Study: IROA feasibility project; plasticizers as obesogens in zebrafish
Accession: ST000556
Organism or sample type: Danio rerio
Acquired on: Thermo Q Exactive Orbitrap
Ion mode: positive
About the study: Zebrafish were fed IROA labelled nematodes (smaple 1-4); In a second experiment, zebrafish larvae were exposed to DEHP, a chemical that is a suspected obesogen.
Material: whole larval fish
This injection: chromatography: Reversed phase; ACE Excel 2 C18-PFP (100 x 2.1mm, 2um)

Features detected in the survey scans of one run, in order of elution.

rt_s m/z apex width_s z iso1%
596 141.127 3.9e4 7 - -
596 237.109 5.5e4 3 - -
596 447.292 4.9e4 4 1 36
596 242.131 4.5e4 2 - -
596 238.122 3.8e4 2 - -
597 73.532 7.6e4 10 - -
597 255.121 4.4e4 4 - -
597 222.146 5.4e4 7 - -
597 325.124 4.9e4 3 - -
597 99.014 6.8e4 6 - -
597 337.161 4.0e4 3 - -
598 223.169 2.3e5 4 1 18
598 89.507 1.9e5 2 - -
598 263.162 1.4e5 3 1 17
598 205.158 8.0e4 4 1 14
598 152.016 6.6e4 6 - -
598 385.182 4.1e4 2 - -
598 191.104 2.0e5 12 1 10
598 111.537 1.0e5 201 - -
598 70.514 4.4e4 11 - -
598 293.076 1.7e5 2 1 15
598 349.140 5.8e4 3 - -
599 102.062 8.3e4 3 - -
599 90.550 6.7e4 3 - -
599 295.151 8.1e4 2 - -
600 139.018 1.7e5 173 - -
600 200.164 9.1e4 9 - -
600 97.076 6.2e4 70 - -
600 111.541 3.2e5 4 - -
600 186.148 6.7e4 6 - -
600 157.086 4.2e4 3 - -
600 239.164 4.0e4 3 - -
600 277.027 3.8e4 3 - -
600 201.055 1.9e5 2 2 22
600 194.052 1.4e5 3 - -
600 273.075 1.2e5 2 - -
600 501.155 1.0e5 2 1 16
600 140.538 9.7e4 2 - -
600 159.530 9.4e4 3 2 14
600 164.028 8.9e4 2 - -
600 904.314 4.1e4 2 - -
601 107.049 2.4e5 2 1 6
601 172.057 2.3e5 3 2 19
601 131.031 2.2e5 3 - -
601 305.045 2.1e5 3 1 17
601 141.518 1.9e5 2 - -
601 357.575 1.7e5 2 2 29
601 326.096 1.6e5 3 1 19
601 361.106 1.5e5 4 - -
601 208.060 1.3e5 2 - -
601 175.536 1.1e5 3 - -
601 77.038 1.0e5 2 - -
601 118.065 1.0e5 2 - -
601 164.069 9.8e4 3 2 18
601 121.065 9.6e4 2 - -
601 221.093 8.6e4 2 - -
601 441.671 7.0e4 2 - -
601 582.234 6.8e4 1 - -
601 143.556 6.2e4 2 - -
601 84.057 5.3e4 3 - -
601 377.078 4.9e4 2 - -
601 168.535 4.5e4 2 - -
601 160.530 4.4e4 2 - -
601 182.544 4.3e4 2 - -
601 183.020 4.0e4 2 - -
601 160.550 2.1e5 2 2 12
601 150.523 1.9e5 2 - -
601 248.052 1.9e5 2 - -
601 152.561 1.8e5 3 2 24
601 601.208 1.7e5 3 1 36
601 151.112 1.7e5 22 - -
601 132.512 1.4e5 3 - -
601 320.088 1.4e5 2 1 23
601 413.639 1.4e5 1 2 32
601 882.337 1.3e5 2 - -
601 585.238 1.3e5 1 1 24
601 346.069 1.2e5 3 1 10
601 327.192 1.1e5 3 1 15
601 91.054 1.1e5 2 - -
601 385.606 1.0e5 2 2 60
601 401.100 1.0e5 2 1 33
601 366.085 8.4e4 3 - -
601 155.023 8.0e4 3 - -
601 883.330 7.1e4 2 - -
601 629.204 7.0e4 1 - -
601 445.090 6.8e4 2 - -
601 120.056 6.4e4 4 - -
601 137.060 6.3e4 2 - -
601 563.261 5.9e4 1 - -
601 323.054 5.3e4 3 - -
601 221.568 4.9e4 2 - -
601 242.174 3.8e4 1 - -
601 582.734 8.4e4 1 - -
601 165.550 5.4e4 2 - -
601 152.036 5.1e4 3 - -
601 489.081 5.0e4 2 - -
601 313.175 4.3e4 1 - -
601 88.023 2.6e5 10 - -
601 261.055 5.3e4 2 - -
601 379.117 5.3e4 4 - -
601 205.097 4.8e4 2 - -
601 164.047 4.6e4 2 - -
602 108.536 1.1e5 3 - -
602 402.131 1.0e5 4 1 26
602 143.031 7.5e4 3 - -
602 131.533 4.9e4 6 - -
602 252.156 1.1e5 1 1 14
602 209.115 6.9e4 4 - -
602 265.082 6.3e4 4 - -
602 230.175 2.1e5 2 1 12
602 212.164 1.3e5 2 - -
603 169.122 1.9e5 22 1 11
603 187.133 6.8e4 2 - -
603 102.063 6.3e4 2 - -
603 155.107 1.5e5 4 - -
603 133.101 5.6e4 21 - -
603 83.037 5.4e4 14 - -
603 90.502 4.9e4 2 - -
604 162.076 1.9e5 2 1 5
604 116.071 4.5e4 11 - -
604 349.257 4.2e4 2 - -
604 102.006 9.4e4 4 - -
604 216.195 9.1e4 2 - -
604 238.178 7.2e4 2 - -
604 353.221 6.3e4 2 1 21
604 195.161 4.4e4 2 - -
605 223.169 1.5e5 3 1 17
605 263.162 1.4e5 3 1 16
605 73.532 6.8e4 4 - -
605 318.190 4.9e4 4 - -
605 158.190 4.5e4 3 - -
605 97.065 4.0e4 8 - -
605 232.154 5.4e4 2 - -
606 237.109 1.4e5 3 1 11
606 94.546 9.4e4 175 - -
606 215.128 4.5e4 3 - -
606 307.091 5.7e4 2 1 17
606 73.532 7.3e4 8 - -
606 339.120 4.4e4 3 - -
606 385.182 5.4e4 3 1 20
607 377.185 1.9e5 2 1 25
607 82.019 4.7e4 9 - -
607 119.013 4.0e4 32 - -
607 123.040 4.6e4 57 - -
608 89.507 1.7e5 3 - -
608 225.112 6.3e4 3 - -
608 228.195 5.9e4 2 - -
608 250.177 5.2e4 2 - -
608 96.526 4.5e4 32 - -
608 295.152 8.0e4 3 1 15
608 162.008 4.0e4 50 - -
609 162.076 1.5e5 2 - -
609 102.007 1.0e5 4 - -
609 89.507 1.6e5 1 - -
610 90.504 7.7e4 14 - -
610 318.190 5.5e4 2 1 20
610 353.156 4.8e4 3 - -
610 256.154 4.0e4 2 - -
610 323.145 1.5e5 3 1 18
610 339.120 4.1e4 2 - -
610 89.507 1.7e5 1 - -
610 106.029 5.5e4 83 - -
611 311.146 2.2e5 2 1 16
611 102.062 8.8e4 2 - -
611 152.947 6.0e4 51 - -
611 94.521 4.5e4 29 - -
611 82.022 1.7e5 1 - -
611 99.014 5.9e4 19 - -
611 381.187 5.3e4 3 - -
611 191.164 2.6e5 3 1 11
612 89.507 1.7e5 3 - -
612 97.534 4.5e4 50 - -
612 90.549 7.7e4 11 - -
612 353.193 5.5e4 3 1 19
612 88.023 1.7e5 2 - -
613 102.532 2.2e5 224 - -
613 73.532 6.7e4 4 - -
614 82.022 1.9e5 8 - -
614 90.507 6.4e4 16 - -
614 171.138 5.2e4 3 - -
615 369.189 8.6e4 3 1 20
615 349.257 5.4e4 2 1 25
615 173.117 4.7e4 4 - -
616 337.161 5.8e4 3 1 24
616 313.162 5.2e4 8 - -
616 216.195 4.7e4 2 - -
616 90.504 6.8e4 14 - -
616 83.038 4.4e4 2 - -
617 102.007 9.6e4 14 - -
617 156.042 1.5e5 51 - -
617 90.528 1.2e5 3 - -
617 88.023 1.7e5 7 - -
617 73.532 5.8e4 2 - -
617 397.183 5.0e4 5 1 28
617 144.992 4.5e4 51 - -
618 89.507 1.7e5 5 - -
618 221.092 5.7e4 2 1 16
618 295.151 7.5e4 3 1 16
619 239.164 5.4e4 4 - -
619 103.031 1.2e5 84 - -
